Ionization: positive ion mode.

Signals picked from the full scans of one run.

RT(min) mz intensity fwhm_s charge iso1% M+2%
12.69 588.369 2.4e1 9 - - -
12.69 433.228 1.4e1 3 - - -
12.70 468.390 4.6e1 7 - - -
12.70 512.415 3.2e1 3 - - -
12.70 451.367 2.5e1 9 - - -
12.72 438.376 1.9e1 3 - - -
12.73 223.987 1.3e1 5 - - -
12.74 145.958 2.7e1 8 - - -
12.74 165.987 2.1e1 9 - - -
12.75 184.987 4.3e1 21 - - -
12.75 473.345 3.9e1 3 - - -
12.76 408.346 2.4e1 4 - - -
12.77 512.419 2.6e1 8 - - -
12.79 429.321 6.4e1 19 - - -
12.79 407.331 4.1e1 5 - - -
12.79 243.888 2.4e1 4 - - -
12.81 452.393 3.2e1 5 - - -
12.81 101.066 1.6e1 7 - - -
12.82 112.962 1.2e1 4 - - -
12.83 468.397 2.9e1 4 - - -
12.83 130.964 1.5e1 6 - - -
12.83 588.377 1.5e1 4 - - -
12.84 408.360 3.5e1 7 - - -
12.85 407.339 2.8e1 4 - - -
12.85 531.267 2.2e1 5 - - -
12.85 385.295 3.7e1 16 - - -
12.86 101.072 1.6e1 8 - - -
12.86 438.375 1.5e1 3 - - -
12.87 100.013 1.6e1 6 - - -
12.88 338.278 3.8e1 9 - - -
12.88 154.969 2.3e1 4 - - -
12.90 113.965 3.3e1 33 - - -
12.90 335.262 2.8e1 9 - - -
12.90 509.286 4.7e1 17 - - -
12.90 407.340 2.1e1 4 - - -
12.90 424.363 2.0e1 5 - - -
12.90 165.990 1.9e1 7 - - -
12.90 380.329 1.4e1 5 - - -
12.91 158.966 3.5e1 10 - - -
12.92 141.967 5.7e1 4 - - -
12.94 363.317 3.5e1 3 - - -
12.96 509.294 4.3e1 5 - - -
12.96 408.366 2.8e1 6 - - -
12.96 531.269 2.3e1 10 - - -
12.96 873.521 1.8e1 4 - - -
12.96 549.405 1.8e1 5 - - -
12.96 565.199 1.5e1 4 - - -
12.97 223.990 2.1e1 12 - - -
12.97 145.958 2.1e1 4 - - -
12.97 137.968 1.6e1 8 - - -
12.98 659.371 1.8e1 3 - - -
12.98 813.466 1.7e1 3 - - -
12.99 141.959 3.7e1 10 - - -
13.00 143.964 4.6e1 5 - - -
13.00 158.961 2.5e1 5 - - -
13.00 364.349 2.3e1 4 - - -
13.00 711.471 2.1e1 4 - - -
13.00 165.986 1.9e1 5 - - -
13.01 100.008 1.5e1 5 - - -
13.02 385.284 3.8e1 2 - - -
13.03 531.415 3.2e1 6 - - -
13.04 141.987 2.9e1 10 - - -
13.04 243.885 2.5e1 10 - - -
13.04 117.959 2.1e1 6 - - -
13.05 465.216 2.7e1 9 - - -
13.06 545.388 5.8e1 14 - - -
13.06 184.988 5.2e1 5 - - -
13.06 497.312 1.6e1 5 - - -
13.06 391.186 1.5e1 4 - - -
13.06 466.229 1.3e1 6 - - -
13.07 531.405 4.1e1 4 - - -
13.07 742.481 2.5e1 5 - - -
13.07 812.459 1.5e1 11 - - -
13.08 614.472 1.4e1 12 - - -
13.09 711.464 2.6e1 5 - - -
13.09 364.335 2.1e1 6 - - -
13.10 186.980 2.7e1 7 - - -
13.11 115.964 2.9e1 11 - - -
13.11 100.012 1.9e1 6 - - -
13.11 117.961 1.6e1 5 - - -
13.12 341.272 1.9e1 5 - - -
13.12 156.990 1.4e1 4 - - -
13.12 353.267 2.5e1 6 - - -
13.12 335.264 2.0e1 5 - - -
13.12 489.145 1.7e1 3 - - -
13.13 182.965 2.9e1 4 - - -
13.15 546.392 2.4e1 6 - - -
13.15 531.276 2.3e1 12 - - -
13.16 394.358 1.3e1 5 - - -
13.17 435.255 4.7e1 7 - - -
13.17 263.239 4.3e1 18 - - -
13.17 489.178 2.5e1 4 - - -
13.17 223.988 1.8e1 3 - - -
13.17 154.973 1.4e1 3 - - -
13.17 101.507 1.4e1 7 - - -
13.20 531.404 3.3e1 3 - - -
13.20 243.887 2.6e1 4 - - -
13.20 457.227 2.4e1 3 - - -
13.20 436.245 1.8e1 5 - - -
13.20 101.074 1.5e1 3 - - -
13.20 465.226 1.2e1 3 - - -
13.22 335.269 1.4e1 5 - - -
13.23 141.957 3.1e1 5 - - -
13.23 137.966 1.6e1 3 - - -
13.24 526.424 3.6e1 3 - - -
13.25 493.172 1.8e1 8 - - -
13.26 141.984 2.9e1 5 - - -
13.28 491.178 4.1e1 5 - - -
13.28 457.233 2.7e1 2 - - -
13.28 243.889 2.6e1 4 - - -
13.29 338.282 5.6e1 5 - - -
13.29 184.985 5.6e1 31 - - -
13.29 100.012 2.0e1 3 - - -
13.29 570.452 1.4e1 7 - - -
13.30 182.964 3.2e1 5 - - -
13.31 482.403 1.9e1 7 - - -
13.31 128.951 1.4e1 2 - - -
13.32 435.251 6.2e1 9 - - -
13.33 140.994 3.5e1 20 - - -
13.33 243.880 2.8e1 3 - - -
13.33 313.906 1.4e1 7 - - -
13.34 141.959 3.3e1 7 - - -
13.34 591.091 1.4e1 4 - - -
13.34 335.263 1.3e1 6 - - -
13.35 115.964 2.7e1 9 - - -
13.36 457.231 2.6e1 4 - - -
13.36 117.960 1.6e1 11 - - -
13.37 491.171 3.8e1 5 - - -
13.37 115.968 3.6e1 6 - - -
13.37 526.423 2.2e1 4 - - -
13.38 100.013 1.9e1 5 - - -
13.38 165.991 1.6e1 6 - - -
13.39 223.994 1.8e1 4 - - -
13.39 140.995 3.3e1 6 - - -
13.39 101.070 1.8e1 12 - - -
13.41 112.520 3.0e1 4 - - -
13.41 137.969 1.3e1 9 - - -
13.42 182.968 2.5e1 4 - - -
13.43 313.911 1.4e1 7 - - -
13.43 639.125 1.3e1 3 - - -
13.44 443.334 2.0e1 6 - - -
13.45 271.091 2.8e1 4 - - -
13.45 917.505 2.5e1 6 - - -
13.45 521.231 1.2e1 3 - - -
13.46 145.958 2.5e1 7 - - -
13.47 966.540 3.2e1 5 - - -
13.47 536.185 2.3e1 8 - - -
13.47 155.008 1.7e1 6 - - -
13.48 466.268 6.3e1 15 - - -
13.48 541.189 5.7e1 21 - - -
13.48 537.196 4.3e1 8 - - -
13.48 532.371 1.7e1 6 - - -
13.48 482.402 1.7e1 5 - - -
13.48 512.219 1.3e1 5 - - -
13.49 640.109 1.3e1 6 - - -
13.50 965.541 6.9e1 6 - - -
13.50 336.326 2.4e1 5 - - -
13.50 526.429 2.3e1 3 - - -
13.50 967.565 2.0e1 3 - - -
13.50 487.353 1.7e1 6 - - -
13.51 270.098 6.9e1 14 - - -
13.51 448.254 6.1e1 9 - - -
13.51 186.979 2.8e1 5 - - -
13.51 711.222 1.7e1 5 - - -
13.51 438.371 1.3e1 5 - - -
13.52 537.189 3.7e1 6 - - -
13.52 484.267 2.9e1 4 - - -
13.52 338.271 2.3e1 8 - - -
13.52 1021.440 2.3e1 7 - - -
13.53 543.178 1.4e1 3 - - -
13.54 491.275 2.8e1 4 - - -
13.54 243.890 2.8e1 8 - - -
13.55 435.247 2.3e1 9 - - -
13.56 182.966 3.2e1 7 - - -
13.56 987.523 1.6e1 5 - - -
13.56 448.260 4.2e1 11 - - -
13.56 966.534 3.5e1 12 1 36 -
13.56 115.965 3.1e1 12 - - -
13.56 300.978 1.7e1 10 - - -
13.56 256.919 1.5e1 4 - - -
13.57 484.277 3.4e1 7 - - -
13.57 641.114 1.4e1 5 - - -
13.58 284.910 1.6e1 4 - - -
13.58 245.889 1.3e1 4 - - -
13.59 443.334 2.4e1 4 - - -
13.60 144.981 1.5e1 6 - - -
13.61 143.959 5.1e1 11 - - -
13.61 115.967 2.7e1 5 - - -
13.61 506.266 2.7e1 4 - - -
13.61 145.958 1.9e1 7 - - -
13.61 101.072 1.9e1 8 - - -
13.61 223.987 1.8e1 8 - - -
13.62 313.268 2.7e1 4 - - -
13.62 263.239 2.5e1 8 - - -
13.62 158.962 1.8e1 5 - - -
13.62 580.205 1.5e1 5 - - -
13.64 182.969 3.7e1 5 - - -
13.64 537.191 2.6e1 6 - - -
13.64 128.954 1.3e1 4 - - -
13.65 534.281 3.3e1 5 - - -
13.65 491.273 2.9e1 3 - - -
13.65 639.129 2.4e1 4 - - -
13.65 313.906 1.5e1 8 - - -
13.66 291.611 2.0e1 8 - - -
13.67 338.285 1.9e1 6 - - -
13.68 143.963 4.8e1 6 - - -
13.68 115.963 2.3e1 6 - - -
13.68 422.380 1.7e1 7 - - -
13.68 917.507 1.6e1 3 - - -
13.69 277.218 1.7e1 5 - - -
13.70 435.251 1.6e1 5 - - -
13.71 243.885 3.4e1 18 - - -
13.71 158.961 2.5e1 3 - - -
13.71 578.186 2.4e1 8 - - -
13.71 918.537 1.3e1 8 - - -
13.72 511.227 2.4e1 3 - - -
13.72 536.185 2.0e1 5 - - -
13.73 336.328 7.2e1 5 - - -
13.73 417.248 5.3e1 6 - - -
13.73 115.966 2.6e1 6 - - -
13.73 300.974 2.0e1 6 - - -
13.74 277.225 2.2e1 5 - - -
13.74 543.184 1.9e1 7 - - -
13.75 302.979 6.8e1 6 - - -
13.75 270.099 6.6e1 3 2 26 -
13.75 484.277 3.1e1 4 - - -
13.75 182.963 3.1e1 10 - - -
13.75 491.281 2.7e1 4 - - -
13.76 336.323 6.7e1 3 - - -
13.76 113.965 2.0e1 15 - - -
13.77 524.371 5.3e1 10 - - -
13.77 509.286 2.9e1 4 - - -
13.77 834.620 2.2e1 7 - - -
13.77 542.196 1.9e1 7 - - -
13.77 511.735 1.3e1 6 - - -
13.78 542.177 2.1e1 4 - - -
13.78 448.247 4.2e1 5 - - -
13.78 117.958 1.3e1 3 - - -
13.79 506.263 3.0e1 6 - - -
13.79 536.182 2.6e1 7 - - -
13.79 435.256 1.6e1 5 - - -
13.79 482.402 1.3e1 4 - - -
13.80 290.609 5.2e1 9 - - -
13.80 537.187 3.4e1 4 - - -
13.80 468.397 1.8e1 5 - - -
13.80 1021.448 1.6e1 10 - - -
13.81 302.980 6.5e1 10 - - -
13.81 112.517 3.4e1 51 - - -
13.81 304.977 3.3e1 12 - - -
13.82 711.213 2.1e1 8 - - -
13.82 790.598 2.0e1 5 - - -
13.82 424.374 1.6e1 5 - - -
13.83 466.263 6.4e1 7 1 19 -
13.83 511.230 2.2e1 7 - - -
13.83 422.390 2.0e1 4 - - -
13.83 746.560 1.8e1 3 - - -
13.83 579.188 1.6e1 5 - - -
13.83 291.111 1.2e1 4 - - -
13.84 145.957 2.5e1 4 - - -
13.84 101.071 2.2e1 14 - - -
13.84 578.189 1.9e1 3 - - -
13.85 1023.462 1.5e1 4 - - -
13.85 363.308 1.3e1 3 - - -
13.85 385.290 1.2e1 9 - - -
13.86 377.327 1.6e1 7 - - -
13.87 270.099 6.1e1 7 - - -
13.87 541.184 5.5e1 4 - - -
13.87 114.015 1.4e1 7 - - -
13.89 290.614 3.0e1 3 - - -
13.89 263.243 2.2e1 6 - - -
13.89 101.010 1.2e1 11 - - -
13.90 263.238 2.5e1 11 - - -
13.90 540.195 2.4e1 5 - - -
13.91 790.574 1.3e1 9 - - -
13.92 241.885 2.2e1 13 - - -
13.92 284.916 2.0e1 9 - - -
13.93 184.985 6.9e1 28 - - -
13.93 466.264 3.0e1 2 - - -
13.93 100.011 2.1e1 27 - - -
13.93 113.965 1.6e1 10 - - -
13.93 101.506 1.5e1 7 - - -
13.94 144.984 1.3e1 3 - - -
13.94 117.964 1.3e1 11 - - -
13.95 245.882 2.2e1 15 - - -
13.96 182.967 3.4e1 4 - - -
13.98 491.173 1.5e1 3 - - -
13.99 141.987 3.6e1 2 - - -
13.99 599.400 1.4e1 4 - - -
14.00 143.961 7.0e1 15 - - -
14.00 243.885 5.6e1 9 - - -
14.01 115.966 3.3e1 17 - - -
14.01 165.989 2.3e1 7 - - -
14.04 101.511 1.6e1 3 - - -
14.05 790.604 1.7e1 7 - - -
14.06 125.967 1.5e1 8 - - -
14.07 337.274 5.9e1 9 - - -
14.08 223.991 2.0e1 5 - - -
14.09 263.239 4.7e1 8 - - -
14.11 112.518 3.7e1 6 - - -
14.11 422.387 1.4e1 8 - - -
14.11 702.560 1.4e1 4 - - -
14.12 113.967 1.7e1 14 - - -
14.13 261.224 2.7e1 5 - - -
14.13 332.141 2.5e1 5 - - -
14.13 353.331 1.8e1 2 - - -
14.14 101.509 1.3e1 4 - - -
14.15 333.157 3.3e1 6 - - -
14.15 614.473 1.6e1 4 - - -
14.15 281.246 1.3e1 4 - - -
14.16 337.150 6.7e1 6 - - -
14.16 143.959 5.6e1 3 - - -
14.16 165.991 1.9e1 6 - - -
14.17 241.890 1.9e1 6 - - -
14.17 702.522 1.4e1 4 - - -
14.17 156.990 1.3e1 4 - - -
14.20 284.916 1.9e1 6 - - -
14.21 728.492 4.4e1 3 - - -
14.21 101.504 1.4e1 4 - - -
14.22 271.081 2.2e1 7 - - -
14.22 713.476 1.6e1 8 - - -
14.22 158.958 1.4e1 3 - - -
14.23 271.086 3.1e1 4 - - -
14.24 497.310 6.0e1 8 - - -
14.24 243.885 5.8e1 18 - - -
14.24 385.192 3.2e1 5 - - -
14.24 422.387 1.5e1 4 - - -
14.25 337.282 2.9e1 6 - - -
14.25 693.460 2.6e1 7 - - -
14.25 141.958 2.1e1 7 - - -
14.26 384.693 2.6e1 6 - - -
14.26 110.018 2.0e1 12 - - -
14.26 466.399 1.8e1 4 - - -
14.26 767.373 1.2e1 5 - - -
14.27 384.196 6.8e1 7 2 46 -
14.27 138.986 1.7e1 4 - - -
14.27 117.964 1.4e1 8 - - -
14.27 337.276 4.2e1 9 - - -
14.27 578.571 1.3e1 4 - - -
14.28 263.240 4.5e1 3 1 23 -
14.28 433.241 2.3e1 4 - - -
14.28 317.210 2.2e1 4 - - -
14.28 101.508 1.8e1 6 - - -
14.28 245.220 1.4e1 5 - - -
14.29 599.411 7.2e1 5 - - -
14.29 617.420 7.0e1 7 1 33 -
14.29 672.424 3.6e1 5 - - -
14.29 487.355 2.0e1 5 - - -
14.30 141.986 4.2e1 7 - - -
14.30 113.016 3.9e1 87 - - -
14.30 165.991 2.3e1 5 - - -
14.31 600.419 6.4e1 5 - - -
14.31 574.396 1.6e1 4 - - -
14.31 478.450 1.4e1 5 - - -
14.32 616.413 5.7e1 7 - - -
14.32 186.981 3.0e1 9 - - -
14.32 564.552 1.6e1 6 - - -
14.32 492.450 1.3e1 4 - - -
14.33 337.271 3.9e1 4 - - -
14.33 182.958 3.0e1 6 - - -
14.34 145.959 2.5e1 8 - - -
14.34 478.441 1.7e1 5 - - -
14.35 184.987 6.0e1 5 - - -
14.35 101.072 2.8e1 21 - - -
14.35 223.992 2.3e1 4 - - -
14.35 608.614 1.5e1 7 - - -
14.36 615.395 1.9e1 2 - - -
14.36 685.141 1.2e1 3 - - -
14.38 101.069 2.3e1 4 - - -
14.38 270.601 1.8e1 4 - - -
14.38 620.611 1.3e1 4 - - -
14.38 113.014 3.5e1 12 - - -
14.38 466.420 2.5e1 5 - - -
14.39 143.961 7.1e1 24 - - -
14.39 422.387 2.6e1 5 - - -
14.39 399.311 1.7e1 4 - - -
14.39 580.588 1.2e1 3 - - -
14.40 467.268 2.1e1 7 - - -
14.40 378.355 2.0e1 8 - - -
14.43 337.279 1.8e1 4 - - -
14.43 113.967 1.2e1 7 - - -
14.44 483.268 4.1e1 6 - - -
14.44 540.188 3.7e1 7 - - -
14.44 468.437 1.6e1 6 - - -
14.44 478.453 1.6e1 5 - - -
14.44 443.339 1.5e1 5 - - -
14.45 271.090 5.2e1 4 - - -
14.45 541.185 4.7e1 8 - - -
14.45 270.594 2.4e1 8 - - -
14.45 142.990 2.1e1 6 - - -
14.45 223.991 2.1e1 5 - - -
14.45 510.518 1.3e1 4 - - -
14.46 271.095 4.4e1 7 - - -
14.46 590.572 1.3e1 5 - - -
14.47 367.194 2.9e1 4 - - -
14.47 182.959 2.9e1 4 - - -
14.48 594.596 1.7e1 5 - - -
14.48 352.320 1.6e1 4 - - -
14.48 117.959 1.3e1 5 - - -
14.49 541.193 5.7e1 3 1 32 -
14.49 662.642 1.4e1 5 - - -
